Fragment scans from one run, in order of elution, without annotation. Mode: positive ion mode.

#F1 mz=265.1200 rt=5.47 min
strong (>30%): 265.1177
medium (5-30%): 164.0579
weak (<5%): 165.0659 158.9973 152.0322 120.0809

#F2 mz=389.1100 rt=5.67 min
strong (>30%): 389.1042 183.0628
medium (5-30%): 246.1330 229.0322
weak (<5%): 371.0941 357.0786 329.0822 271.0775 234.1694 228.1224 226.1409 177.0779 94.0608 86.0963

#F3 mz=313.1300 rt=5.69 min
strong (>30%): 313.1337 295.1288 277.1182 251.1028
medium (5-30%): 281.1003 269.1123 267.1337 266.9112 249.1233 248.9001 223.1079 195.1130 183.0633 182.0450 168.0532 165.1026 153.0523 110.0473
weak (<5%): 295.1630 249.0950 221.1006 220.9064 212.0794 211.1074 203.1172 192.9097 189.0077 185.0426 154.0501 152.0340 151.0367 150.0911 149.0709 124.0629 123.0552 84.9601

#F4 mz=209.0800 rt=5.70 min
strong (>30%): 164.0706
medium (5-30%): 209.0786 143.9971 111.0438 102.9703 84.9599
weak (<5%): 145.0003

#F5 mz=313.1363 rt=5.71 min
strong (>30%): 313.1334 295.1285 277.1180 251.1026
medium (5-30%): 281.0991 269.1130 267.1329 249.1231 248.9012 223.1083 183.0627 182.0453 168.0529 110.0475
weak (<5%): 277.0885 266.9117 249.0980 212.0786 211.1076 195.1131 195.0779 165.1022 153.0520 152.0344 123.0553

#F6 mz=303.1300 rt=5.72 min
strong (>30%): 303.1336 285.1231 195.0916
medium (5-30%): 207.0920
weak (<5%): 267.1122 225.1022 144.1020 140.0681

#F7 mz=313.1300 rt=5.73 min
strong (>30%): 295.1284 281.0990 277.1183 251.1030
medium (5-30%): 269.1129 267.1310 266.9093 249.1222 248.9002 223.1066 220.9032 212.0784 192.9093 183.0628 182.0444 168.0523 153.0515 110.0471
weak (<5%): 295.0976 281.0663 275.8105 239.1381 238.9141 211.1077 190.7967 174.8999 169.0464 165.1014 84.9598

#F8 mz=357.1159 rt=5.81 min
strong (>30%): 357.1157
medium (5-30%): 214.1442 198.0397 180.0289 86.0965
weak (<5%): 300.7933 267.0833 241.1042 226.0343 208.0238 154.8671 105.0701 99.0443 90.9772

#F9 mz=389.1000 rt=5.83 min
strong (>30%): 389.1043 183.0629
medium (5-30%): 371.0962 246.1331 229.0325
weak (<5%): 373.0781 357.0789 327.1034 323.1967 197.0777 98.0963 86.0964

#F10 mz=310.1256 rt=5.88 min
strong (>30%): 264.1229 178.0864 132.0808
medium (5-30%): 310.1277 243.0865 159.0654
weak (<5%): 130.0651 117.0549 115.0392 105.0699 87.0442

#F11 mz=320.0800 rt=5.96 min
strong (>30%): 274.0709
medium (5-30%): 228.0658 165.0548 160.0758 123.0441 119.0492 107.0492
weak (<5%): 256.0600 186.0551 158.0599 156.0289 147.0441 91.0542

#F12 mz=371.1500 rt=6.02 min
strong (>30%): 212.0555 194.0448
medium (5-30%): 222.0400
weak (<5%): 307.1295 240.0501 98.0600

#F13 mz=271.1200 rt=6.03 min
strong (>30%): 225.1023 197.0715 124.0391
medium (5-30%): 253.1254 253.0975 253.0709 248.0233 239.0897 225.1238 224.0636 218.7573 211.1442 195.1400 171.1264 157.0328 156.0294 125.0425 111.0440 89.9941 86.0965

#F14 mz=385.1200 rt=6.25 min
strong (>30%): 224.0918 156.0291
medium (5-30%): 229.1549 86.0964
weak (<5%): 367.1862 286.1754 210.0759 205.0494 188.0706

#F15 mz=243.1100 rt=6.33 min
strong (>30%): 243.1128 195.0917
medium (5-30%): 225.1025
weak (<5%): 207.0921

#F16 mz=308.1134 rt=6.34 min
strong (>30%): 308.1169 248.0918 234.1129 230.0810 220.0968 202.0862 174.0912 156.0808 113.0597
medium (5-30%): 303.0850 285.0743 262.1440 262.1079 259.1174 244.0961 241.1065 230.1023 216.1019 192.1019 188.1066 184.0757 164.1072 160.0759 144.0809 135.0806 132.0807 130.0654 130.0499 129.0547 120.0808 105.0699 91.0544 86.0967 85.0286
weak (<5%): 111.0440 95.0491

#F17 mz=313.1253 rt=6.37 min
strong (>30%): 313.1250 281.0994
medium (5-30%): 295.1276 266.9107 248.9010 153.0524
weak (<5%): 277.0900 241.1266 238.9160 231.0844 205.0976 192.9109 183.0631 152.0438 147.0996 134.0964 116.0703 84.9598

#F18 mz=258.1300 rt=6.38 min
strong (>30%): 186.0761 140.0706
medium (5-30%): 112.0757
weak (<5%): 131.0493 121.0648

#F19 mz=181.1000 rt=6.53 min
strong (>30%): 181.0972 149.0710 121.0761
medium (5-30%): 122.0839
weak (<5%): 157.9736 140.0679 129.9788 111.9683

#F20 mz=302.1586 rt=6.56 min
strong (>30%): 284.1108
medium (5-30%): 302.1589 274.1184 266.0988 256.1180 240.0857 239.0935 220.0622 212.0899 192.0662 86.0966

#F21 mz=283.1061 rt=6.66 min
strong (>30%): 283.1074 226.0171
medium (5-30%): 265.0976 265.0279 237.0327 211.0875
weak (<5%): 247.0869 239.0814 235.0864 218.9518 195.0595 185.0712 97.8713 97.1158 86.0965 75.9365

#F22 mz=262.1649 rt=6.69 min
strong (>30%): 173.0446 155.0340
medium (5-30%): 245.1023 227.0920 157.0843 141.0181 127.0390 123.0079 99.0442 90.9767
weak (<5%): 199.0964 129.0545 111.0442 101.0596 95.0128

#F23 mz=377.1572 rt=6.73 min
strong (>30%): 216.0882
medium (5-30%): 377.1567 345.1308

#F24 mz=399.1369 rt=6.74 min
strong (>30%): 399.1381
medium (5-30%): 381.2037 363.1917 210.0764
weak (<5%): 384.7368 381.1143 247.9250 229.1550 224.0905 147.0648 101.0596

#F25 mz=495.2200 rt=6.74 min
strong (>30%): 185.1284 157.1336
medium (5-30%): 284.1965 239.1747 86.0965
weak (<5%): 471.6800 471.3957 453.9454 410.4311 311.0998 185.1644 133.9428 130.0649

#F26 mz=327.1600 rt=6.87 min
strong (>30%): 327.1555 309.1444 277.1182 251.1026
medium (5-30%): 295.1292 265.1188 249.1227 110.0477
weak (<5%): 309.1784 281.1487 263.1414 211.1090 168.0660

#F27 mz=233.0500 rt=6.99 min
strong (>30%): 233.0478 215.0372
medium (5-30%): 180.0683
weak (<5%): 192.0994 179.0610

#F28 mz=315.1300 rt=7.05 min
strong (>30%): 283.1075
medium (5-30%): 315.1330 265.0974 247.0865 239.0818 235.0868 211.0866 156.1383
weak (<5%): 213.0662 197.0784 185.0708

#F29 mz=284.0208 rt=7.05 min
strong (>30%): 261.0046 242.9937
medium (5-30%): 210.1135 184.0601 138.0550
weak (<5%): 238.1059 238.0527 220.0646 166.1113 108.0835 87.9679

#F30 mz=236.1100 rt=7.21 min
strong (>30%): 159.0654
medium (5-30%): 190.1597 176.0709 134.0966
weak (<5%): 189.0064 130.0652 122.0960

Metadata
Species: Serratia plymuthica
Mass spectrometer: Q-Exactive
Preparation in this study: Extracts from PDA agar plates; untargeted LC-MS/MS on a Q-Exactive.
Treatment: monoculture
Medium: PDA agar
Title: Fusarium - Serratia Interaction
